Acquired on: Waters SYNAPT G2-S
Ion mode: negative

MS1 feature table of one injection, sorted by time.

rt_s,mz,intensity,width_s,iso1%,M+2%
624,921.554,3.5e2,15,64,-
624,853.572,3.2e2,23,44,-
624,248.973,2.0e2,9,-,-
624,988.529,1.8e2,15,-,-
624,902.633,1.6e2,10,-,-
624,391.227,1.4e2,4,-,-
625,937.512,4.7e2,31,-,-
625,251.134,2.4e2,12,-,-
625,988.536,1.9e2,17,-,-
625,133.052,1.8e2,24,-,-
626,144.923,5.1e2,54,-,-
626,135.895,2.4e2,15,-,-
626,164.940,2.1e2,21,-,-
626,165.980,2.0e2,10,-,-
626,888.549,1.6e2,9,-,-
626,151.012,1.4e2,13,-,-
626,143.036,1.4e2,10,-,-
628,776.563,1.6e3,30,-,-
628,874.613,9.2e2,26,-,-
628,905.576,6.6e2,23,26,-
628,864.606,4.9e2,13,-,-
628,778.571,3.1e2,28,-,-
628,423.194,2.7e2,15,-,-
628,860.594,2.3e2,12,-,-
628,128.929,2.2e2,10,-,-
628,827.563,2.1e2,14,-,-
628,977.506,2.1e2,12,-,-
628,256.847,1.6e2,13,-,-
628,973.568,1.4e2,11,-,-
629,908.519,7.6e2,19,65,-
629,238.838,3.1e2,20,-,-
629,379.267,1.8e2,11,-,-
629,597.303,1.4e2,22,-,-
629,215.002,1.4e2,5,-,-
630,920.547,5.2e2,31,-,-
630,201.857,2.3e2,8,-,-
631,936.502,3.9e2,7,-,-
631,880.606,2.2e2,14,-,-
631,269.047,1.7e2,24,-,-
632,904.575,9.2e2,15,-,-
632,920.560,3.5e2,8,-,-
632,1004.508,2.5e2,17,-,-
632,409.234,2.4e2,15,-,-
632,854.582,1.6e2,12,-,-
632,344.155,1.4e2,27,-,-
632,976.507,1.4e2,19,-,-
633,936.514,6.8e2,6,50,-
633,369.302,3.8e2,3,-,-
633,826.549,2.1e2,13,-,-
633,772.542,2.0e2,8,-,-
633,206.963,1.8e2,21,-,-
633,306.825,1.4e2,14,-,-
634,777.566,8.1e2,14,-,-
634,467.284,2.7e2,11,-,-
634,1004.497,2.7e2,35,53,-
634,555.049,1.6e2,11,-,-
634,109.029,1.4e2,7,-,-
634,116.025,1.4e2,18,-,-
635,193.088,2.0e2,13,-,-
635,233.981,1.6e2,12,-,-
636,212.987,2.5e2,10,-,-
636,596.293,2.1e2,23,-,-
636,333.006,2.1e2,9,-,-
636,187.099,2.0e2,16,-,-
636,972.566,1.7e2,9,-,-
636,134.037,1.5e2,6,-,-
636,380.900,1.4e2,17,-,-
636,367.361,1.4e2,8,-,-
637,409.313,1.1e3,6,-,-
637,381.198,8.1e2,5,-,-
637,409.207,5.3e2,5,-,-
637,151.013,2.1e2,19,-,-
637,149.996,2.0e2,6,-,-
637,301.156,1.9e2,8,-,-
637,101.933,1.4e2,20,-,-
639,214.966,5.1e2,40,-,-
639,158.082,2.2e2,9,-,-
639,526.038,1.5e2,11,-,-
640,875.625,3.6e2,8,-,-
640,962.531,1.4e2,12,-,-
641,853.583,2.2e2,24,-,-
641,166.955,1.6e2,23,-,-
642,232.976,1.2e3,106,-,-
642,309.102,6.0e2,16,-,-
642,777.558,5.9e2,13,-,-
642,206.969,3.0e2,11,-,-
643,180.955,3.0e2,8,-,-
644,365.075,4.1e2,12,-,-
644,864.620,3.0e2,4,-,-
644,778.576,2.0e2,11,-,-
644,184.953,1.9e2,14,-,-
644,147.069,1.6e2,7,-,-
644,880.614,1.6e2,21,-,-
644,260.987,1.4e2,21,-,-
645,405.066,2.9e2,5,-,-
645,350.125,2.5e2,8,-,-
645,874.598,2.3e2,10,-,-
645,387.137,2.2e2,8,-,-
645,184.949,2.1e2,12,-,-
645,295.137,1.9e2,7,-,-
645,204.982,1.4e2,7,-,-
646,333.136,1.4e3,9,-,-
646,802.566,4.1e2,7,-,-
646,553.284,2.0e2,4,-,-
646,157.051,1.8e2,22,-,-
646,421.040,1.6e2,7,-,-
646,198.944,1.4e2,21,-,-
647,371.163,4.0e2,12,-,-
647,365.070,2.6e2,7,-,-
647,277.148,2.5e2,11,-,-
647,433.061,2.1e2,6,-,-
648,437.215,2.3e2,17,-,-
648,283.139,2.2e2,16,-,-
648,238.838,1.9e2,11,-,-
648,396.873,1.8e2,10,-,-
650,141.940,4.0e2,15,-,-
651,283.137,3.0e2,14,-,-
651,149.994,2.2e2,8,-,-
651,215.002,2.1e2,5,-,-
651,880.599,1.6e2,11,-,-
651,881.611,1.6e2,11,-,-
652,187.097,2.5e2,26,-,-
652,920.540,2.1e2,21,-,-
652,875.598,1.8e2,12,-,-
652,435.252,1.4e2,34,-,-
653,184.929,2.0e2,22,-,-
653,791.390,1.8e2,7,-,-
653,145.051,1.4e2,17,-,-
654,106.041,3.0e2,7,-,-
654,829.572,2.1e2,9,-,-
654,245.013,2.0e2,41,-,-
655,465.307,4.2e2,12,-,-
655,259.996,3.7e2,40,-,-
655,228.980,2.5e2,36,-,-
655,233.974,1.9e2,11,-,-
655,116.024,1.6e2,10,-,-
656,206.966,2.9e2,8,-,-
656,772.529,2.6e2,33,62,-
656,152.939,1.9e2,34,-,-
656,865.613,1.5e2,6,-,-
656,198.948,1.5e2,6,-,-
657,874.600,4.0e2,8,-,-
657,212.986,2.7e2,20,-,-
657,224.962,2.6e2,18,-,-
658,109.935,2.5e2,11,-,-
658,307.160,2.4e2,17,-,-
658,109.029,1.5e2,18,-,-
659,254.958,5.2e2,48,-,-
659,321.043,3.4e2,6,-,-
659,349.003,3.2e2,6,-,-
659,178.051,2.2e2,5,-,-
659,269.047,2.0e2,19,-,-
661,838.584,4.7e2,5,-,-
661,267.142,3.3e2,13,-,-
661,557.003,1.7e2,16,-,-
662,129.975,2.2e2,8,-,-
662,327.127,2.1e2,20,-,-
662,409.100,2.0e2,6,-,-
663,829.583,3.1e2,9,-,-
663,415.188,2.1e2,7,-,-
663,920.552,2.0e2,14,71,-
663,178.954,1.9e2,13,-,-
663,988.537,1.9e2,7,-,-
664,377.162,7.4e2,6,-,-
664,802.554,5.1e2,6,-,-
664,393.134,1.6e2,7,-,-
664,218.012,1.6e2,16,-,-
665,356.162,4.0e2,15,-,-
666,200.987,5.9e2,13,-,-
666,215.003,2.1e2,5,-,-
666,379.160,1.8e2,14,-,-
667,920.598,4.8e2,4,-,-
667,206.962,1.7e2,13,-,-
667,114.934,1.3e2,14,-,-
668,802.564,6.5e2,38,51,-
668,828.577,5.0e2,19,-,-
668,353.143,4.3e2,26,-,-
668,270.931,2.9e2,10,-,-
668,286.989,2.6e2,8,-,-
668,183.009,2.2e2,13,-,-
668,299.160,2.1e2,12,-,-
668,208.990,1.8e2,34,-,-
668,173.998,1.4e2,29,-,-
669,321.047,3.8e2,11,-,-
669,125.929,3.7e2,11,-,-
669,187.007,2.4e2,34,-,-
669,874.621,2.1e2,18,-,-
669,307.197,1.7e2,18,-,-
669,742.543,1.4e2,13,-,-
670,230.996,2.4e2,10,-,-
670,863.605,2.1e2,21,-,-
670,793.403,1.5e2,13,-,-
672,259.995,3.9e2,42,-,-
672,465.302,3.4e2,10,-,-
672,803.569,3.0e2,23,-,-
672,180.955,1.9e2,25,-,-
672,403.168,1.6e2,7,-,-
672,245.013,1.4e2,8,-,-
673,341.141,2.8e2,11,-,-
673,696.556,2.0e2,10,-,-
